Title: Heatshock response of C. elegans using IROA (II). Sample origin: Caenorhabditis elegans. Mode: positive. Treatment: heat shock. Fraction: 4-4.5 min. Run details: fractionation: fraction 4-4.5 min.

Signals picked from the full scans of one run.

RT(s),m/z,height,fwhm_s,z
43,129.1386,2.1e6,4,-
43,149.1753,2.7e6,4,-
43,136.1622,1.3e6,4,-
43,112.1121,8.4e5,4,-
43,99.5312,4.6e6,4,-
43,107.0963,3.2e6,3,-
43,111.0095,2.9e6,3,-
43,114.9876,2.4e6,3,1
43,79.5196,1.8e6,4,-
43,165.0608,1.4e6,3,-
43,250.9387,1.2e6,3,-
43,100.0244,1.1e6,3,-
43,220.9810,9.1e5,3,-
43,92.5223,8.7e5,4,-
43,104.5234,8.0e5,4,-
43,273.9488,7.3e5,4,-
43,192.9843,6.7e5,3,-
43,189.0971,5.4e5,3,-
43,221.9307,4.7e5,4,-
44,216.9506,5.8e6,3,1
44,145.0172,5.4e6,4,-
44,156.0141,4.8e6,3,1
44,234.9611,3.0e6,3,1
44,166.9863,2.8e6,4,-
44,218.9836,2.7e6,3,-
44,271.9163,2.7e6,4,-
44,97.9914,2.6e6,4,-
44,186.0438,2.6e6,4,-
44,133.9990,1.9e6,3,-
44,174.0247,1.9e6,3,1
44,162.0073,1.8e6,3,-
44,239.9665,1.7e6,3,-
44,255.9386,1.7e6,3,1
44,125.0115,1.5e6,3,-
44,129.9791,1.4e6,4,-
44,129.0396,1.4e6,3,-
44,148.0510,1.4e6,3,-
44,257.9770,1.3e6,3,-
44,191.0227,1.2e6,4,-
44,175.0451,1.2e6,3,-
